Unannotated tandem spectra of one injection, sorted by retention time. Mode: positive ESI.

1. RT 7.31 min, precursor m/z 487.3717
strong (>30%): 385.215 341.198 240.928 445.264 279.942 203.016 452.419 219.183 367.198 276.867 356.891 219.071 247.184 298.119

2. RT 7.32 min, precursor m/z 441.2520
strong (>30%): 186.061 211.095 183.062 261.139 181.094 193.086 218.933 354.017 364.176 189.015 223.095 414.200 163.109 291.195

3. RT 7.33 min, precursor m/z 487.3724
strong (>30%): 367.194 368.206 404.673 102.962
medium (5-30%): 301.216 404.289 107.967 277.112 191.070 369.234 336.951 131.090 331.935 257.093

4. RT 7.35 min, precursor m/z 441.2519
strong (>30%): 256.895 218.932 439.275 220.936 248.992 315.130 319.187 137.028 419.188 237.119 405.237 135.004 181.086 329.861

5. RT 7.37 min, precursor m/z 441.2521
strong (>30%): 253.142 319.202 189.012 184.078 261.129 109.072 441.250 194.937 287.963 376.828 274.897 333.187 121.068 197.077

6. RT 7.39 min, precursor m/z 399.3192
strong (>30%): 161.132 199.015 101.026 270.071 287.129 317.203 189.168 283.262 333.939 181.083 330.196 204.932 361.110 330.168

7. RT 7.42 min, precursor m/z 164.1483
strong (>30%): 134.093 135.105 140.030 149.117 149.086 132.088

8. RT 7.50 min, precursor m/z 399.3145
strong (>30%): 399.311 341.187
medium (5-30%): 342.183 175.014 122.101 160.003 247.234 171.000 337.232 243.089 294.174 299.127 359.191 290.115

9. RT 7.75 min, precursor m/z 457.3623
strong (>30%): 260.885 331.228 295.193 356.834 169.051 331.203 410.849 431.191 129.050 218.938 234.945 419.323 351.169 329.192

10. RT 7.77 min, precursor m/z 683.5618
strong (>30%): 353.267
medium (5-30%): 354.274 311.199 409.285 275.121 401.288 381.249 459.835 493.185 279.156 400.300 393.884 540.859 569.166

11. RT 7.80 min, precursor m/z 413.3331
strong (>30%): 367.201 318.922 107.971 411.164 373.214 272.934 107.086 368.206 371.167 135.117 161.097 313.215 158.965 105.061

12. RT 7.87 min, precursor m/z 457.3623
strong (>30%): 137.061 181.078 171.029 433.190 455.296 123.044 135.055 344.209 176.993 455.326 352.166 415.249 236.109 386.169

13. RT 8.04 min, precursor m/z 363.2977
strong (>30%): 179.144
medium (5-30%): 123.081 180.145 363.293 105.074 331.259 133.102 165.133
weak (<5%): 109.065 147.120 282.884 95.092

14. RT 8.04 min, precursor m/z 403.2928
strong (>30%): 385.269 386.275
medium (5-30%): 283.262 134.023 123.117 244.211 132.991 193.078 135.004 216.141 167.139 363.322 195.099 157.054

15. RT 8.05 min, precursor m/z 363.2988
strong (>30%): 179.144
medium (5-30%): 123.082 180.148 193.161 307.231 149.132 109.065
weak (<5%): 109.102 203.177 110.068 308.209 95.084 160.121

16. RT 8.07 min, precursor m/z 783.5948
strong (>30%): 403.285
medium (5-30%): 404.287 405.298 353.264 403.347 404.200 104.104 374.930 453.139 287.974 407.367 595.443 288.917 337.199

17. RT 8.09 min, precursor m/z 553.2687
strong (>30%): 416.809 135.113 223.101 197.972 240.919 407.279 262.927 298.917 476.865 309.135 235.071 296.146 235.125 381.183

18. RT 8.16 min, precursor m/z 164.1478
strong (>30%): 135.103 134.096 136.109 149.118
medium (5-30%): 124.075 96.082 97.958 119.063 150.121 121.085 118.929 146.091 107.075 132.129

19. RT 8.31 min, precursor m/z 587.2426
strong (>30%): 543.234 527.192 353.040 200.963 484.223 483.218 226.961 584.356 300.891 455.235 249.910 482.219 293.093 528.207

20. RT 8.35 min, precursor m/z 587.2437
strong (>30%): 511.225 483.223 383.260 512.206 226.952 503.274 529.277 252.879 359.018 398.888 414.029 230.936 585.567 541.234

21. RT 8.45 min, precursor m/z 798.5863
strong (>30%): 184.072
medium (5-30%): 798.582 615.426 368.235 262.146 167.082 226.955 347.230 124.999 301.209 388.864 396.903 264.928 109.101

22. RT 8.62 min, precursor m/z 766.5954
strong (>30%): 184.075 226.955
medium (5-30%): 185.078 242.925 220.936 288.920 559.338 200.952 216.940 218.921 336.930 764.593 111.005 294.952

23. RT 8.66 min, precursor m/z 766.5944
strong (>30%): 184.075
medium (5-30%): 288.920 185.078 226.946 429.218 230.924 242.931 186.069 685.782 356.921 269.084 411.309 744.747 455.243

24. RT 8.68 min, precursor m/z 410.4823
strong (>30%): 242.284 123.047 276.172 338.355 360.336 245.020 245.123 391.128 186.224 343.223 142.978 353.182 293.178 188.075

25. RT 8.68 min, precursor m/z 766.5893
strong (>30%): 184.074
medium (5-30%): 288.927 348.995 158.966 179.070 478.853 540.869 605.793 360.037 412.820 436.103 185.080 294.944 424.897

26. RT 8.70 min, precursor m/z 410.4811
strong (>30%): 186.221 242.292 140.956 158.187 295.150 335.104 184.081 270.316 137.994 168.064 375.215 299.133 324.257 138.980

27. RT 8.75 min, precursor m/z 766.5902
strong (>30%): 184.074
medium (5-30%): 362.929 766.596 185.078 186.079 288.920 161.094 226.951 430.902 135.001 294.935 649.201 270.978 451.057

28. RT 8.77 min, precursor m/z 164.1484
strong (>30%): 135.104 134.097
medium (5-30%): 91.056 148.114 108.081 120.082 121.087 136.107 149.120 106.069

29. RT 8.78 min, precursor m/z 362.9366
strong (>30%): 158.965 226.951 167.039 149.060 361.251 361.227 293.205 90.986 149.021 300.898 361.155
medium (5-30%): 320.160 226.976 227.111

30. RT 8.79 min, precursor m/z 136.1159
strong (>30%): 121.089 120.081
medium (5-30%): 106.066 136.113 122.092 134.099 93.074 107.070 94.064 91.054 93.055 119.071 118.072 115.057

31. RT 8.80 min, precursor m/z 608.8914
strong (>30%): 200.952
medium (5-30%): 576.904 407.870 277.099 158.000 339.124 378.903 577.396 249.159 605.877 277.179 309.237 129.994 317.953

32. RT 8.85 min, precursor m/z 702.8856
strong (>30%): 226.951
medium (5-30%): 158.966 362.929 265.959 572.346 301.209 294.939 660.533 282.960 461.326 700.515 605.400 276.936 366.923

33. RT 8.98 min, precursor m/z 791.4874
strong (>30%): 729.482 226.948 789.580 310.933 788.618 730.483 190.918 338.936 243.937 515.264 783.990 605.483 449.941 663.421

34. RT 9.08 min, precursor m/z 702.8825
strong (>30%): 226.954 362.923
medium (5-30%): 228.962 175.031 255.083 90.980 294.947 477.960 158.975 659.342 200.954 437.204 420.820 371.182

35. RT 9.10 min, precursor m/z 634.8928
strong (>30%): 226.954
medium (5-30%): 158.962 633.164 537.301 159.975 222.148 277.132 294.867 329.246 362.927 573.380 227.955 234.927 366.237

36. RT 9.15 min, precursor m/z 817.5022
strong (>30%): 226.952 205.154 774.490 200.954 543.296 158.967 350.032 336.946 446.882 454.805 514.908 535.361 560.864 815.510

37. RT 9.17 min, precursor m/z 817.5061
strong (>30%): 515.274 389.869 184.079 480.749 438.508 350.043 489.899 542.851 361.269 265.959 545.172 226.950 382.326 478.073

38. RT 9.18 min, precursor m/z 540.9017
strong (>30%): 200.951
medium (5-30%): 336.928 226.954 135.005 179.101 538.586 325.157 293.140 475.258 483.349 158.965 505.813 357.850 498.313

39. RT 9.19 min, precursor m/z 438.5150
strong (>30%): 179.144 424.170 214.248 236.911 397.197 274.043 270.310 371.161 373.148 379.278 200.957 436.294 174.947 311.927

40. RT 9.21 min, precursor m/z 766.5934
strong (>30%): 393.298 394.301
medium (5-30%): 184.075 395.303 226.951
weak (<5%): 185.075

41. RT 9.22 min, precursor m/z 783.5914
strong (>30%): 393.298 413.266
medium (5-30%): 394.304 414.267 184.077
weak (<5%): 415.273

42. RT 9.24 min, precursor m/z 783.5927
strong (>30%): 393.298 413.267 414.271
medium (5-30%): 394.297 395.306 226.952 378.916 184.077 446.891 780.586 311.930 251.132 337.923 617.793

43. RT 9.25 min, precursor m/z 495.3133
strong (>30%): 158.969 393.302 422.847 364.978 195.104 227.213 316.998 349.165 226.951 492.258 227.759
medium (5-30%): 237.177 253.167 282.917

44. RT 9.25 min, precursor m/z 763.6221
strong (>30%): 393.298 394.301
medium (5-30%): 184.073 226.950 245.226 158.965 217.950 534.896 569.978 336.939 396.796 242.928 472.910 200.953

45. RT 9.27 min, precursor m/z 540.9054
strong (>30%): 200.953
medium (5-30%): 129.990 539.404 226.964 177.091 193.138 235.125 207.143 201.958 539.375 211.100 103.015 135.004 197.083

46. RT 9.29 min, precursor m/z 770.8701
strong (>30%): 226.954 362.927 413.267
medium (5-30%): 430.924 414.271 294.939 185.080 453.842 401.216 177.027 227.030 228.953 380.860 129.987

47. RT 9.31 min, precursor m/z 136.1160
strong (>30%): 121.089 120.081 136.114
medium (5-30%): 134.098 122.093 108.080 118.068 106.067 119.072 91.052 94.064 124.080 92.061
weak (<5%): 115.061

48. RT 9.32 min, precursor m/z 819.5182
strong (>30%): 226.955 803.847 294.942 618.744 125.021 335.261 242.919 744.856 477.921 272.977 158.958 265.961 804.761 669.186

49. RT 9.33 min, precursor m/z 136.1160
strong (>30%): 121.089 120.081 106.065
medium (5-30%): 122.091 134.096 107.069 117.070 93.071 133.082 123.095 105.058 104.062 121.895 92.046

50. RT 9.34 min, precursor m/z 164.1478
strong (>30%): 135.104 134.098
medium (5-30%): 149.117 120.082 148.109 146.105 164.146 95.074 106.065 162.124 121.089 107.075 136.110 132.081

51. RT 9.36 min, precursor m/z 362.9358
strong (>30%): 158.965 361.241
medium (5-30%): 361.193 249.162 121.063 140.955 135.124 137.130 267.093 121.098 250.108 249.926 267.136 360.222

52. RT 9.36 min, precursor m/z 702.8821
strong (>30%): 226.952 362.931 294.939
medium (5-30%): 295.937 205.129 296.914 291.871 179.101 218.915 329.239 158.961 650.765 244.973 184.076

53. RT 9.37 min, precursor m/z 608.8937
strong (>30%): 200.952
medium (5-30%): 265.960 226.947 336.925 135.002 268.936 479.254 270.975 421.233 417.231 606.400 281.129 213.138 606.346

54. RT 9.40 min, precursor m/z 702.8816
strong (>30%): 226.952 158.965
medium (5-30%): 294.930 362.931 95.088 227.955 90.978 421.282 325.164 366.916 559.451 290.929 635.218 700.584

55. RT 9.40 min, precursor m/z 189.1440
strong (>30%): 134.097 149.121 174.108
medium (5-30%): 160.113 175.118 131.076 145.076 150.116 91.935 173.109 161.102 189.148 148.106 121.963

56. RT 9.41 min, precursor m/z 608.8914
strong (>30%): 200.954
medium (5-30%): 226.951 158.963 336.927 605.479 201.955 377.369 570.302 265.969 268.931 249.071 521.891 404.905 197.083

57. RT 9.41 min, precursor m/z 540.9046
strong (>30%): 200.954
medium (5-30%): 272.054 307.120 135.004 485.394 391.187 132.988 226.955 378.213 473.286 424.113 227.955 270.981 538.590

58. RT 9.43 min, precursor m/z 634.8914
strong (>30%): 226.953
medium (5-30%): 158.965 280.898 535.780 247.093 603.409 549.801 504.431 366.938 279.183 252.870 424.888 227.955 359.859

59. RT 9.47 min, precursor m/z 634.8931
strong (>30%): 226.953
medium (5-30%): 362.921 294.942 158.964 498.842 259.928 150.126 291.307 276.199 377.002 502.748 335.141 227.950 408.903

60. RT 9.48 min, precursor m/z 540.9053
strong (>30%): 200.953
medium (5-30%): 237.110 158.966 453.296 127.115 234.117 132.984 271.017 107.963 424.941 216.923 538.802 226.945 538.327

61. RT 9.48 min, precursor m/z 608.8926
strong (>30%): 200.954
medium (5-30%): 201.977 336.931 273.102 253.101 265.950 135.002 158.965 270.980 393.257 395.193 426.749 606.896 123.042

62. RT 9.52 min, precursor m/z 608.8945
strong (>30%): 200.954
medium (5-30%): 362.927 336.927 312.876 123.126 226.953 134.999 236.132 434.902 277.924 394.255 202.988 252.879 337.849

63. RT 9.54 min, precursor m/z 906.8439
strong (>30%): 430.917 226.951 362.931 498.901 566.886
medium (5-30%): 634.884 382.295 377.334 395.897 498.957 463.187 902.556 414.941 306.903

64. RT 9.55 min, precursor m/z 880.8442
strong (>30%): 226.950 608.889 472.894
medium (5-30%): 666.844 676.874 742.923 749.289 552.829 679.780 406.933 542.870 660.784 475.062 540.907

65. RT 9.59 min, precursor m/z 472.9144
strong (>30%): 200.953
medium (5-30%): 135.005 226.949 336.925 348.894 295.219 471.327 268.961 471.273 184.890 189.086 310.933 270.975 158.977

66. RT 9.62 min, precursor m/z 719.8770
strong (>30%): 226.955 378.911 362.924
medium (5-30%): 243.944 446.910 174.957 361.126 596.537 471.755 716.461 320.862 186.120 268.951 511.838

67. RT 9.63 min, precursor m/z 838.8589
strong (>30%): 362.930 430.914 226.952 566.895 498.899
medium (5-30%): 431.918 294.946 158.964 363.922 666.265 200.957 666.897 615.061 678.464

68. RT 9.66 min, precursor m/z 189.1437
strong (>30%): 134.096 149.121
medium (5-30%): 102.958 150.126 160.111 175.137 135.098 132.074 148.118 146.095 173.105 136.995 151.152
weak (<5%): 134.134

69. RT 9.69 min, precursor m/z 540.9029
strong (>30%): 200.953
medium (5-30%): 158.964 517.319 135.005 123.120 133.083 352.155 267.276 201.963 268.938 173.086 479.193 481.396 225.080

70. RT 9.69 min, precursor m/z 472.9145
strong (>30%): 200.953
medium (5-30%): 256.902 470.485 202.959 203.028 270.985 249.156 135.001 201.943 231.127 471.327 337.930 226.953 471.262

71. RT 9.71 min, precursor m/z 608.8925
strong (>30%): 200.953 226.954 336.927
medium (5-30%): 268.964 200.003 158.963 135.014 227.952 338.945 270.982 268.941 205.084 329.240 174.932

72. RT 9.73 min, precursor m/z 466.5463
strong (>30%): 107.967 175.946 330.244 206.926 226.952 464.517 306.900 214.252 354.264 363.212 256.255 328.915 207.092 207.132

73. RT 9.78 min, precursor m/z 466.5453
strong (>30%): 242.286 437.205 132.984 226.947 158.963 464.305 331.153 339.348 240.919 447.258 351.185 223.137 210.087 258.113

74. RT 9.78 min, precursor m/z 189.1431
strong (>30%): 134.098 149.119
medium (5-30%): 148.111 135.116 173.108 150.126 174.122 160.104 135.099 148.938 161.117 131.068 118.964 187.121

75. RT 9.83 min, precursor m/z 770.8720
strong (>30%): 226.952 430.915 362.926
medium (5-30%): 158.966 294.946 396.896 184.076 364.929 551.282 442.309 498.420 566.885 395.905 446.912

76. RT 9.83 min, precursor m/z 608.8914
strong (>30%): 200.954 226.952
medium (5-30%): 201.955 135.009 268.942 158.965 107.969 265.961 299.065 336.920 544.318 381.176 174.953 253.104

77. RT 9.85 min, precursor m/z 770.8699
strong (>30%): 362.930 226.952 294.941 430.910
medium (5-30%): 158.967 698.983 413.257 331.268 243.943 378.921 566.814 276.937 227.959 228.953

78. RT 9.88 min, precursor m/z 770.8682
strong (>30%): 226.952 362.928
medium (5-30%): 430.924 158.966 294.943 441.297 195.093 432.020 453.200 375.228 498.933 494.935 216.918 239.966

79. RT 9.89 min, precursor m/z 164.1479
strong (>30%): 135.105 134.097
medium (5-30%): 120.084 164.145 149.119 136.106 148.114 106.065 121.090 135.129 107.088 150.121 118.064 119.071

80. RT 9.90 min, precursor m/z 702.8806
strong (>30%): 226.953
medium (5-30%): 362.929 158.963 299.079 430.920 495.352 292.082 462.894 333.283 363.851 402.284 575.816 294.941 543.447

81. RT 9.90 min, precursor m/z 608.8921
strong (>30%): 336.928 200.953 404.920
medium (5-30%): 158.964 270.977 226.957 265.974 472.920 208.950 430.916 265.951 303.948 593.316 294.944

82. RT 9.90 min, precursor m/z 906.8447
strong (>30%): 430.919 226.951 498.899 158.967
medium (5-30%): 363.936 362.932 634.872 566.888 122.071 567.930 717.741 385.209 487.393 294.944

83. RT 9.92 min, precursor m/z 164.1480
strong (>30%): 135.105 134.098
medium (5-30%): 120.082 148.112 149.120 137.113 136.106 146.098 164.147 106.063 132.081 122.097 107.076 121.095

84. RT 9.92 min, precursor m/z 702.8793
strong (>30%): 226.952 362.927
medium (5-30%): 158.964 294.945 227.951 430.916 566.886 268.954 363.923 363.953 472.885 216.923 368.879 394.889

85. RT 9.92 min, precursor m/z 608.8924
strong (>30%): 200.954
medium (5-30%): 336.932 270.978 135.003 268.944 606.895 226.951 158.962 250.162 129.990 235.178 362.927 201.961 409.250

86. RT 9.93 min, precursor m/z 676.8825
strong (>30%): 336.927 404.917 540.898 226.953
medium (5-30%): 270.981 200.952 472.906 675.317 158.963 268.960 403.937 339.282 401.944 431.924

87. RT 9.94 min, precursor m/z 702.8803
strong (>30%): 226.953
medium (5-30%): 362.931 227.959 430.919 234.915 158.964 294.941 226.887 447.910 632.858
weak (<5%): 232.894 276.944 638.790 381.254

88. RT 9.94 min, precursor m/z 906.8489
strong (>30%): 430.917 226.950 498.903 362.928
medium (5-30%): 294.945 158.966 702.866 617.310 271.975 566.891 200.949 503.923 531.887 540.888

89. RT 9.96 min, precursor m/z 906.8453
strong (>30%): 226.953 430.917 498.894 362.924 158.962
medium (5-30%): 566.879 788.546 359.279 294.935 263.050 363.926 420.915 498.856 501.919

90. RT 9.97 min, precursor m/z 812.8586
strong (>30%): 226.950 336.928
medium (5-30%): 362.926 268.941 498.882 301.911 158.964 393.293 487.928 270.977 396.910 744.879 200.950 339.011

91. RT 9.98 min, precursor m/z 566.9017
strong (>30%): 226.952 158.964
medium (5-30%): 294.938 455.180
weak (<5%): 504.247 429.236 474.873 195.105 482.471 189.083 162.855 279.004

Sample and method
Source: Acropora yongei
Instrument: maXis
Preparation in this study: Coral tissue extracted in 70% methanol, amitriptyline standard added, methanol blanks on 96-well plates; UPLC C18 with maXis Q-TOF, positive ESI, data-dependent MS/MS.
Study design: Acropora yongei corals were examined for changes in platelet-activating factor (PAF) and related lipids under tissue growth, shading versus higher UV light, and competitive interactions.
Material: coral tissue extract
Extract: 70% methanol
Method: C18 UPLC, positive ESI, maXis Q-TOF
Dataset: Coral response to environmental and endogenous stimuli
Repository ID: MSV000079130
